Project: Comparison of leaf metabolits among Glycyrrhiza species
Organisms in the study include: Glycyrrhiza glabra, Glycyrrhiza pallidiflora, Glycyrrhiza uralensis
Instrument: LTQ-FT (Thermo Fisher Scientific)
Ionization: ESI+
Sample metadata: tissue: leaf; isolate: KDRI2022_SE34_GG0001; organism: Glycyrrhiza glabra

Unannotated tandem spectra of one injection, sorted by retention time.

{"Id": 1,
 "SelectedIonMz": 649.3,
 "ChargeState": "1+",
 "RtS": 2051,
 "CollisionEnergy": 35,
 "mz_values": [365.3, 443.2, 487.3, 605.3, 631.3],
 "intensity_values": [33, 163, 999, 415, 59]}

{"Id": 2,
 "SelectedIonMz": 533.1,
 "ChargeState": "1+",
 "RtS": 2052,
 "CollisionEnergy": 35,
 "mz_values": [285.1],
 "intensity_values": [999]}

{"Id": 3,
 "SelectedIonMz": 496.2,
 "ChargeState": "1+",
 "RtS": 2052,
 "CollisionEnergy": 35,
 "mz_values": [231.1, 255.1, 273.1, 297.2, 321.1, 339.1, 425.0, 443.0, 461.0, 478.9],
 "intensity_values": [42, 363, 239, 208, 55, 99, 211, 675, 163, 999]}

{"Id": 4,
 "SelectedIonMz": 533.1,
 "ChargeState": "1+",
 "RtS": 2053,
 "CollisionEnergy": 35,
 "mz_values": [285.1],
 "intensity_values": [999]}

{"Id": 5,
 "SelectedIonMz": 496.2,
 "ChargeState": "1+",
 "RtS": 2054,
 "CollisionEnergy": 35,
 "mz_values": [231.1, 255.2, 273.1, 297.1, 321.2, 339.1, 425.1, 443.1, 461.1, 478.9],
 "intensity_values": [45, 361, 246, 193, 62, 112, 227, 644, 148, 999]}

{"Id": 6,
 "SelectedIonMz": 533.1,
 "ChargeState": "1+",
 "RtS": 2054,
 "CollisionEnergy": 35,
 "mz_values": [285.1],
 "intensity_values": [999]}

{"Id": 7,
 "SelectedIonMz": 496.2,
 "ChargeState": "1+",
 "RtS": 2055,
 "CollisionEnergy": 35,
 "mz_values": [231.2, 255.2, 273.1, 297.1, 321.2, 339.2, 425.1, 443.0, 461.0, 479.0],
 "intensity_values": [49, 348, 227, 206, 79, 102, 192, 658, 160, 999]}

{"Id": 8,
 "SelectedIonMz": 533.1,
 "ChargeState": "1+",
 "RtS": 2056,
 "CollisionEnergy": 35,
 "mz_values": [285.1],
 "intensity_values": [999]}

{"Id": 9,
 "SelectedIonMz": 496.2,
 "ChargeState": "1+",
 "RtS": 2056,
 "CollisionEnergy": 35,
 "mz_values": [231.1, 255.1, 273.2, 297.2, 321.2, 339.2, 425.0, 443.0, 461.0, 478.9],
 "intensity_values": [64, 359, 238, 224, 74, 115, 210, 715, 175, 999]}

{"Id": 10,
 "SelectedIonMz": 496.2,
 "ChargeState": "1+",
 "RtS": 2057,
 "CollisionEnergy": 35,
 "mz_values": [255.2, 273.1, 297.1, 321.1, 339.2, 425.0, 443.0, 461.1, 478.4, 479.0],
 "intensity_values": [391, 267, 247, 71, 123, 221, 757, 176, 80, 999]}

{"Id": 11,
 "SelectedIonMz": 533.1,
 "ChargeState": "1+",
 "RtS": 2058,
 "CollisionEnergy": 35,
 "mz_values": [285.1],
 "intensity_values": [999]}

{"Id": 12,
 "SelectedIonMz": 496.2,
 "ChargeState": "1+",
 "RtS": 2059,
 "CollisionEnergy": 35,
 "mz_values": [255.2, 273.1, 297.2, 321.2, 339.1, 425.0, 443.0, 461.0, 478.3, 479.0],
 "intensity_values": [366, 242, 218, 72, 101, 233, 707, 173, 75, 999]}

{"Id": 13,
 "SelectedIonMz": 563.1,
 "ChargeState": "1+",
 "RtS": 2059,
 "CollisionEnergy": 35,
 "mz_values": [315.1],
 "intensity_values": [999]}

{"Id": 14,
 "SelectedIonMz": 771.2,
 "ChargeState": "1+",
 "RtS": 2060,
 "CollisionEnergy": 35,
 "mz_values": [547.0, 560.2, 592.3, 608.2, 609.3, 613.0, 685.4, 717.1, 735.0, 753.0],
 "intensity_values": [134, 63, 88, 69, 60, 100, 91, 88, 802, 999]}

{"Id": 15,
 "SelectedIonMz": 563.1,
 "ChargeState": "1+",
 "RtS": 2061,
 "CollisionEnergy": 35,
 "mz_values": [315.1],
 "intensity_values": [999]}

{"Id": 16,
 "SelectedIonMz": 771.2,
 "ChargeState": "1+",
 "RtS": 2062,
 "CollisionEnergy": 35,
 "mz_values": [547.0, 560.2, 591.3, 592.2, 608.3, 613.1, 685.4, 735.0, 752.5, 753.2],
 "intensity_values": [158, 174, 125, 298, 187, 103, 136, 956, 340, 999]}

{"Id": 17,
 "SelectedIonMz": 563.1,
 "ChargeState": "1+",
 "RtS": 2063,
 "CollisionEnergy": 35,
 "mz_values": [315.1],
 "intensity_values": [999]}

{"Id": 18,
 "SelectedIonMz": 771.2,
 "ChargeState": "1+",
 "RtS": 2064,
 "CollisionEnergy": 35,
 "mz_values": [560.2, 590.2, 591.4, 592.3, 608.2, 609.2, 685.4, 735.1, 752.4, 753.1],
 "intensity_values": [278, 195, 217, 504, 358, 267, 191, 637, 296, 999]}

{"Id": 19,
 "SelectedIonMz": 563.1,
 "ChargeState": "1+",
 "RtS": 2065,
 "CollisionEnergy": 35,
 "mz_values": [315.1],
 "intensity_values": [999]}

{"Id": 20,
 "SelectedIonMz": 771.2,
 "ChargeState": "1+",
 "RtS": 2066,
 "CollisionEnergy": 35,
 "mz_values": [433.1, 560.2, 592.3, 608.2, 609.2, 685.4, 727.2, 735.1, 752.3, 753.1],
 "intensity_values": [232, 275, 520, 607, 618, 220, 230, 743, 629, 999]}

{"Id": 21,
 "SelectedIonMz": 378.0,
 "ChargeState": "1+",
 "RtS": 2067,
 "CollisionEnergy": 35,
 "mz_values": [309.9],
 "intensity_values": [999]}

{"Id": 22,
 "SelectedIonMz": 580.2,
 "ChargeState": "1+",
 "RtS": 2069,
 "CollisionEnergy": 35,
 "mz_values": [271.1, 272.1, 367.2, 368.3, 416.1, 418.1, 433.0, 434.0, 562.1],
 "intensity_values": [832, 999, 36, 35, 37, 44, 118, 348, 31]}

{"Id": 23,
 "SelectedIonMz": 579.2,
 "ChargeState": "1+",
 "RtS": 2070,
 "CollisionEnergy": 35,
 "mz_values": [271.1, 433.0],
 "intensity_values": [999, 232]}

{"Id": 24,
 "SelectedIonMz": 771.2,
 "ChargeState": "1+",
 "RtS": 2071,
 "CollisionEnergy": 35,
 "mz_values": [529.0, 547.1, 565.0, 571.2, 595.1, 613.1, 699.2, 717.1, 735.0, 753.0],
 "intensity_values": [146, 228, 146, 92, 38, 87, 66, 210, 999, 771]}

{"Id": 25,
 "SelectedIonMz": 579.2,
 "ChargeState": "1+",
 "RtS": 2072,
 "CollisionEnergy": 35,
 "mz_values": [271.1, 433.1],
 "intensity_values": [999, 201]}

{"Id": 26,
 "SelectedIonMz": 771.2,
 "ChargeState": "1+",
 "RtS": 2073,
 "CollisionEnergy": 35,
 "mz_values": [529.1, 547.1, 565.0, 571.1, 613.0, 699.1, 717.1, 735.0, 752.5, 753.1],
 "intensity_values": [132, 214, 132, 92, 85, 60, 205, 999, 57, 691]}

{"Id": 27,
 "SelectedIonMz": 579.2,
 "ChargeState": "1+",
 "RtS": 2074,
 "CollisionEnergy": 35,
 "mz_values": [271.1, 433.1],
 "intensity_values": [999, 186]}

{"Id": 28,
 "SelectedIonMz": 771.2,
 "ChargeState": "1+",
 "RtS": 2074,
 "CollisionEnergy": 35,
 "mz_values": [529.0, 547.1, 565.0, 571.1, 595.2, 613.1, 699.1, 717.1, 735.0, 753.1],
 "intensity_values": [115, 242, 139, 102, 32, 109, 76, 223, 999, 800]}

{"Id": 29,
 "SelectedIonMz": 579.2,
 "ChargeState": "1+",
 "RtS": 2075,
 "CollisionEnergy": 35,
 "mz_values": [271.1, 416.8, 433.1],
 "intensity_values": [999, 31, 176]}

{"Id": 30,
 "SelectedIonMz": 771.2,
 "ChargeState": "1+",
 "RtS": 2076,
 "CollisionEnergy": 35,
 "mz_values": [529.1, 547.1, 565.1, 571.1, 595.1, 613.1, 699.1, 717.0, 735.1, 753.0],
 "intensity_values": [145, 237, 156, 95, 33, 98, 80, 219, 999, 773]}

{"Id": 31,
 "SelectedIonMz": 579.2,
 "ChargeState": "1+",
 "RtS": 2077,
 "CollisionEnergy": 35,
 "mz_values": [271.1, 415.1, 433.1],
 "intensity_values": [999, 40, 210]}

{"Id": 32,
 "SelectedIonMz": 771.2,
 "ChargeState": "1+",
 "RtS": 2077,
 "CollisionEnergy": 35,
 "mz_values": [529.2, 547.0, 565.0, 571.1, 595.2, 613.1, 699.1, 717.1, 735.0, 753.0],
 "intensity_values": [106, 239, 140, 94, 35, 103, 69, 224, 999, 848]}

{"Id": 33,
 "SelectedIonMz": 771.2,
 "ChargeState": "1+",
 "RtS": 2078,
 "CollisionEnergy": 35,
 "mz_values": [529.1, 547.0, 565.0, 571.2, 595.1, 613.1, 699.1, 717.1, 735.0, 753.0],
 "intensity_values": [136, 247, 144, 102, 32, 104, 82, 232, 999, 782]}

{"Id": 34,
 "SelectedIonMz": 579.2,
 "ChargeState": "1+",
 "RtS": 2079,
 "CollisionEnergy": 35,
 "mz_values": [195.0, 271.2, 313.2, 367.3, 393.4, 397.3, 433.3, 543.6, 547.3, 564.2],
 "intensity_values": [67, 990, 76, 999, 72, 113, 200, 142, 300, 71]}

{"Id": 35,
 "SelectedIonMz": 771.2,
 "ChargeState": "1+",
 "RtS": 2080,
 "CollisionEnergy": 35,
 "mz_values": [529.1, 547.1, 565.0, 571.1, 613.2, 685.5, 699.2, 717.1, 735.0, 753.0],
 "intensity_values": [131, 217, 138, 105, 93, 33, 64, 235, 999, 903]}

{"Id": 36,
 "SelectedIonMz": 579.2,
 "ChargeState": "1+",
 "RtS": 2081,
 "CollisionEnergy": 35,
 "mz_values": [271.2, 325.4, 331.1, 367.2, 404.9, 417.1, 432.9, 439.2, 547.4, 561.4],
 "intensity_values": [999, 78, 81, 204, 90, 115, 258, 72, 121, 148]}

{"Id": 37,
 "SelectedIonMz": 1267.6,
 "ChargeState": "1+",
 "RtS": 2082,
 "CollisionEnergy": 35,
 "mz_values": [839.2, 857.3, 899.6, 1105.4, 1121.3, 1179.2, 1181.4, 1223.4, 1231.5, 1249.1],
 "intensity_values": [107, 85, 129, 322, 105, 501, 153, 999, 74, 78]}

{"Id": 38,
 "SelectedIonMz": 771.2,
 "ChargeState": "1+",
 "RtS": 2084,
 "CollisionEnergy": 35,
 "mz_values": [271.1, 433.2, 547.1, 565.1, 609.3, 717.2, 727.3, 735.0, 738.2, 752.9],
 "intensity_values": [374, 381, 190, 122, 144, 192, 146, 985, 215, 999]}

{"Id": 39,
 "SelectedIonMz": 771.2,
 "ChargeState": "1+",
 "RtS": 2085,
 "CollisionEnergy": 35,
 "mz_values": [271.1, 433.1, 547.1, 609.3, 685.3, 717.0, 735.0, 738.2, 752.3, 753.1],
 "intensity_values": [992, 999, 188, 196, 219, 169, 961, 415, 354, 979]}

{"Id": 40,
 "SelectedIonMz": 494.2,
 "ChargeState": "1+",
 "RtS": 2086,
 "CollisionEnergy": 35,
 "mz_values": [297.1, 332.4, 363.2, 423.1, 451.2, 458.7, 476.3],
 "intensity_values": [999, 56, 60, 40, 55, 168, 42]}

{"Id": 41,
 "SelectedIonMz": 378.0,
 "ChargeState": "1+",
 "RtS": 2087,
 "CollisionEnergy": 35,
 "mz_values": [310.0],
 "intensity_values": [999]}

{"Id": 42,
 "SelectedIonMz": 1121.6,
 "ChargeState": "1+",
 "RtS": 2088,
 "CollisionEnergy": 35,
 "mz_values": [755.3, 783.3, 873.2, 941.3, 945.3, 959.4, 1007.7, 1035.4, 1077.4, 1103.3],
 "intensity_values": [183, 167, 224, 142, 161, 999, 232, 109, 790, 367]}

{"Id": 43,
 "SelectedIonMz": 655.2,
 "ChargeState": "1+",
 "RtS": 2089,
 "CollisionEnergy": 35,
 "mz_values": [431.1, 449.1, 497.1, 517.2, 547.2, 571.1, 583.2, 601.1, 619.1, 637.0],
 "intensity_values": [126, 78, 76, 76, 52, 101, 46, 149, 999, 655]}

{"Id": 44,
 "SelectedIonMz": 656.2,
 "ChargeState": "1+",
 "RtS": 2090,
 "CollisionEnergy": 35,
 "mz_values": [432.2, 450.1, 456.1, 518.2, 527.2, 572.2, 584.2, 602.2, 620.1, 638.0],
 "intensity_values": [114, 62, 56, 64, 190, 88, 66, 120, 999, 757]}

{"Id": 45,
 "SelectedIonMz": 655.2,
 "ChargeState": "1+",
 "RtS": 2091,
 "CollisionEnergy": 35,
 "mz_values": [431.1, 449.1, 497.1, 517.2, 547.0, 571.1, 583.2, 601.1, 619.1, 637.1],
 "intensity_values": [131, 70, 80, 80, 47, 101, 54, 155, 999, 694]}

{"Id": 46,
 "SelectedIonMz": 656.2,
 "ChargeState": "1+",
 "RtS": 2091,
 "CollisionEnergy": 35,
 "mz_values": [432.1, 450.2, 498.2, 518.1, 527.3, 572.0, 584.1, 602.0, 620.0, 638.0],
 "intensity_values": [76, 49, 74, 53, 108, 100, 60, 120, 999, 692]}

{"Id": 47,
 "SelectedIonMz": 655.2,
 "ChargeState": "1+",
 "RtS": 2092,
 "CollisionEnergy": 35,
 "mz_values": [431.1, 449.0, 497.1, 517.2, 547.2, 571.2, 583.2, 601.0, 619.1, 637.0],
 "intensity_values": [139, 77, 71, 77, 49, 99, 52, 147, 999, 650]}

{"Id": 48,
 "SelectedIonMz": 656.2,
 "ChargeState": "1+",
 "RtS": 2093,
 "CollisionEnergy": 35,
 "mz_values": [432.2, 450.2, 498.1, 518.2, 527.2, 572.0, 584.2, 602.1, 620.1, 638.0],
 "intensity_values": [83, 60, 56, 67, 56, 97, 48, 144, 999, 661]}

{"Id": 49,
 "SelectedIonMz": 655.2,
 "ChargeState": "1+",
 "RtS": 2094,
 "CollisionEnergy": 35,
 "mz_values": [431.2, 449.1, 497.1, 517.1, 547.0, 571.1, 583.1, 601.1, 619.1, 637.0],
 "intensity_values": [124, 74, 70, 75, 52, 102, 56, 156, 999, 691]}

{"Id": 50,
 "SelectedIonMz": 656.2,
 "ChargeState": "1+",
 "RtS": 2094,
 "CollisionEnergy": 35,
 "mz_values": [431.1, 432.1, 450.1, 498.0, 518.2, 527.2, 572.2, 602.1, 620.1, 638.1],
 "intensity_values": [43, 103, 63, 70, 71, 77, 100, 147, 999, 728]}

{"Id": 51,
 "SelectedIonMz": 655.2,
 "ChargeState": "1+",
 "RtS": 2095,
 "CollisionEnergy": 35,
 "mz_values": [431.1, 449.1, 497.2, 517.1, 547.2, 571.1, 583.2, 601.0, 619.1, 637.0],
 "intensity_values": [115, 83, 79, 75, 50, 104, 47, 149, 999, 681]}

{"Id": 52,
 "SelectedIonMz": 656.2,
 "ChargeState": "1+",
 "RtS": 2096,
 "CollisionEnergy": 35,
 "mz_values": [432.1, 456.2, 493.1, 498.2, 527.3, 572.1, 584.2, 602.2, 620.1, 638.1],
 "intensity_values": [89, 46, 80, 60, 209, 85, 39, 114, 999, 568]}

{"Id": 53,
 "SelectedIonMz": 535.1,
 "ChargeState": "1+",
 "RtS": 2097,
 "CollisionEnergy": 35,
 "mz_values": [287.1, 517.1],
 "intensity_values": [999, 37]}

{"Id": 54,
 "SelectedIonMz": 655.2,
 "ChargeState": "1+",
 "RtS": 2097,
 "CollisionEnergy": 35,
 "mz_values": [431.2, 449.1, 497.1, 517.2, 547.0, 571.0, 583.1, 601.2, 619.1, 637.0],
 "intensity_values": [155, 77, 81, 96, 56, 92, 54, 135, 999, 724]}

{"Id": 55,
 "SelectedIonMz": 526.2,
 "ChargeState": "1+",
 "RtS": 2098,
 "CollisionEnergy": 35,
 "mz_values": [285.1, 303.1, 327.1, 351.1, 369.2, 455.0, 473.1, 491.1, 508.4, 509.0],
 "intensity_values": [999, 599, 392, 204, 132, 425, 825, 369, 132, 946]}

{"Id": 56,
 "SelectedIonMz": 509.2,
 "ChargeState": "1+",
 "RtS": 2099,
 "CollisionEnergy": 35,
 "mz_values": [161.1, 285.1, 303.2, 327.2, 351.0, 369.2, 437.2, 455.1, 473.0, 491.0],
 "intensity_values": [72, 999, 508, 243, 153, 154, 136, 365, 809, 282]}

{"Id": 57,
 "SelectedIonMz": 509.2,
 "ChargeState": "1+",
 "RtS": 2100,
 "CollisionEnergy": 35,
 "mz_values": [161.1, 285.1, 303.2, 327.2, 351.1, 369.1, 437.1, 455.0, 473.0, 491.2],
 "intensity_values": [72, 999, 580, 270, 149, 125, 130, 350, 803, 216]}

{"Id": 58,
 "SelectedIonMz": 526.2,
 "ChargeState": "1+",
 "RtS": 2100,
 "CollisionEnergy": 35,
 "mz_values": [285.1, 303.1, 327.1, 351.2, 369.3, 437.2, 455.0, 473.0, 490.9, 509.0],
 "intensity_values": [963, 566, 342, 174, 132, 104, 391, 784, 371, 999]}

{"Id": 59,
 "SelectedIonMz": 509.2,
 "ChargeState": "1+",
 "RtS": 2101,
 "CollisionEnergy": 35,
 "mz_values": [161.1, 285.1, 303.1, 327.2, 351.2, 369.1, 437.1, 455.1, 473.0, 490.9],
 "intensity_values": [100, 999, 579, 264, 156, 121, 150, 345, 734, 286]}

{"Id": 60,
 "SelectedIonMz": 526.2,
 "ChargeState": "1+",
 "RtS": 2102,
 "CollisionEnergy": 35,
 "mz_values": [285.2, 303.1, 327.1, 351.1, 369.1, 437.1, 455.0, 473.0, 491.0, 508.9],
 "intensity_values": [998, 553, 345, 201, 116, 105, 391, 837, 383, 999]}
